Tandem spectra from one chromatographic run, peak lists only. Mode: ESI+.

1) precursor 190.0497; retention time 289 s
89.039 ... 19
110.060 ... 6
116.050 ... 22
130.066 ... 7
134.060 ... 5
162.055 ... 100
190.051 ... 38

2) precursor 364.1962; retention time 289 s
53.039 ... 8
55.055 ... 4
67.054 ... 9
79.054 ... 11
81.070 ... 8
85.029 ... 16
91.054 ... 29
93.070 ... 67
95.012 ... 14
95.085 ... 27
105.070 ... 8
107.086 ... 88
113.023 ... 3
131.033 ... 4
135.117 ... 100
141.018 ... 28
153.128 ... 72
265.145 ... 3

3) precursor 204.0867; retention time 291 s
69.070 ... 14
72.080 ... 3
86.060 ... 100
86.096 ... 4
114.055 ... 82
124.076 ... 4
140.071 ... 16
162.076 ... 41
186.077 ... 9

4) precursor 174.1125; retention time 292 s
55.055 ... 5
56.050 ... 8
57.070 ... 11
64.927 ... 4
69.033 ... 5
70.065 ... 5
72.045 ... 8
86.060 ... 12
98.060 ... 8
100.039 ... 19
100.075 ... 100
109.948 ... 4
110.097 ... 4
128.107 ... 22
146.060 ... 5
156.102 ... 41
174.112 ... 6

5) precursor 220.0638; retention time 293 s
56.050 ... 44
74.024 ... 3
80.049 ... 4
81.057 ... 6
84.044 ... 58
88.039 ... 95
112.040 ... 9
130.050 ... 100
178.054 ... 6

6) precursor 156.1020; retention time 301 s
67.054 ... 13
69.070 ... 6
84.081 ... 11
94.065 ... 12
95.049 ... 11
95.086 ... 5
97.052 ... 5
110.060 ... 6
112.076 ... 100
138.092 ... 9
139.075 ... 12
156.102 ... 11

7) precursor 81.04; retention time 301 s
53.998 ... 41
54.034 ... 100

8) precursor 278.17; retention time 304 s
58.066 ... 100
131.049 ... 4

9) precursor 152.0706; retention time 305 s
59.049 ... 14
65.039 ... 14
69.070 ... 5
79.054 ... 5
89.038 ... 4
92.050 ... 26
94.065 ... 6
95.013 ... 36
96.044 ... 13
106.065 ... 5
107.049 ... 7
108.082 ... 19
109.088 ... 4
110.060 ... 100
111.044 ... 4
124.039 ... 3
134.059 ... 34
136.077 ... 3
137.084 ... 21
152.071 ... 99

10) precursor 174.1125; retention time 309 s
55.018 ... 4
56.050 ... 6
57.070 ... 15
64.927 ... 7
69.033 ... 3
70.065 ... 6
71.049 ... 3
72.045 ... 21
82.065 ... 3
86.060 ... 16
86.096 ... 6
98.060 ... 16
100.039 ... 46
100.075 ... 96
100.112 ... 3
109.949 ... 6
110.097 ... 4
114.090 ... 4
115.095 ... 3
128.107 ... 16
146.060 ... 6
151.050 ... 3
156.102 ... 100
174.112 ... 14

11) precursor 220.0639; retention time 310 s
56.050 ... 39
62.929 ... 5
74.024 ... 4
81.057 ... 6
84.044 ... 58
88.039 ... 100
112.039 ... 7
130.050 ... 95
178.054 ... 6
187.883 ... 9

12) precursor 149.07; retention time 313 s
59.049 ... 2
62.929 ... 2
73.065 ... 2
106.053 ... 23
125.998 ... 2
134.048 ... 58
149.071 ... 100

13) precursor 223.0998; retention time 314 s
53.039 ... 13
55.054 ... 11
65.006 ... 8
67.054 ... 21
69.070 ... 10
71.049 ... 6
79.054 ... 26
81.070 ... 100
95.086 ... 61
99.080 ... 3
105.034 ... 13
106.037 ... 9
107.039 ... 8
107.049 ... 6
115.075 ... 6
123.081 ... 68
141.091 ... 57
149.022 ... 12
182.075 ... 13
205.090 ... 32
223.098 ... 15

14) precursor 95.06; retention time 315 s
53.998 ... 100
54.034 ... 70
95.060 ... 19

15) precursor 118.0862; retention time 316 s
53.039 ... 10
58.065 ... 100
76.075 ... 33
100.076 ... 25
118.086 ... 12

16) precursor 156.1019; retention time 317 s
67.054 ... 13
69.070 ... 5
84.081 ... 8
94.065 ... 9
95.049 ... 7
95.086 ... 3
96.044 ... 3
97.052 ... 5
110.060 ... 4
112.076 ... 100
138.091 ... 7
139.075 ... 8
156.102 ... 11

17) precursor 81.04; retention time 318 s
53.998 ... 37
54.034 ... 100

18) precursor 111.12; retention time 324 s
53.003 ... 9
55.055 ... 31
69.070 ... 100
83.061 ... 25

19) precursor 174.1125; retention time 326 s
53.002 ... 4
55.055 ... 5
56.050 ... 10
57.070 ... 11
64.927 ... 3
69.033 ... 6
70.065 ... 7
71.049 ... 5
72.044 ... 15
81.058 ... 3
82.065 ... 4
84.081 ... 3
86.060 ... 30
86.096 ... 12
98.060 ... 18
100.039 ... 28
100.075 ... 100
109.949 ... 4
114.055 ... 5
128.049 ... 4
128.107 ... 16
138.092 ... 4
146.060 ... 7
156.102 ... 83
174.113 ... 21

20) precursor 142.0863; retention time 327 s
55.055 ... 5
56.050 ... 15
82.065 ... 7
84.044 ... 4
96.081 ... 18
100.076 ... 100
101.079 ... 3
124.076 ... 7
142.087 ... 17

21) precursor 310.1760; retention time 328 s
56.050 ... 4
83.061 ... 7
84.044 ... 67
85.029 ... 13
91.054 ... 39
101.071 ... 3
129.065 ... 13
130.050 ... 100
136.075 ... 13
147.077 ... 10
181.043 ... 3
247.108 ... 5
248.090 ... 6
265.120 ... 12

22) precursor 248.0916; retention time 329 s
56.050 ... 11
65.039 ... 5
84.044 ... 100
91.054 ... 76
102.055 ... 14
130.050 ... 91

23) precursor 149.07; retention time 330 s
106.053 ... 28
125.998 ... 4
134.048 ... 59
149.071 ... 100

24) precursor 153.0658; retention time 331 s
53.039 ... 6
80.049 ... 7
92.050 ... 65
108.044 ... 24
110.060 ... 23
111.063 ... 5
112.076 ... 20
119.889 ... 5
125.072 ... 8
126.055 ... 24
135.091 ... 8
136.039 ... 6
153.066 ... 100

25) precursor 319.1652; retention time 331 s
60.081 ... 8
85.029 ... 82
103.054 ... 8
130.065 ... 100
176.072 ... 12
260.091 ... 12
319.166 ... 42

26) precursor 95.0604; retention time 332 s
53.998 ... 100
54.034 ... 88
68.050 ... 5
95.061 ... 34

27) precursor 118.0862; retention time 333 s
53.039 ... 8
58.065 ... 100
76.076 ... 33
100.075 ... 20
118.086 ... 8

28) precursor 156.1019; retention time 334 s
67.055 ... 11
69.070 ... 5
84.081 ... 10
94.065 ... 8
95.050 ... 9
96.044 ... 4
97.052 ... 4
112.076 ... 100
138.091 ... 8
139.075 ... 7
156.102 ... 9

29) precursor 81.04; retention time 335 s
53.998 ... 42
54.034 ... 100

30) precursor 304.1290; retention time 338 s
55.055 ... 4
69.070 ... 25
84.044 ... 12
103.055 ... 7
111.116 ... 35
129.065 ... 4
130.066 ... 100
147.077 ... 8
158.060 ... 4
199.169 ... 4

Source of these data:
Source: Homo sapiens
Acquired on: Q Exactive
Run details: extract: chloroform/methanol/water (1:3:1); smoking: ExSmoker; material: urine; method: pHILIC, Q Exactive, positive mode MS/MS; clinical group: resistant hypertension patients
Data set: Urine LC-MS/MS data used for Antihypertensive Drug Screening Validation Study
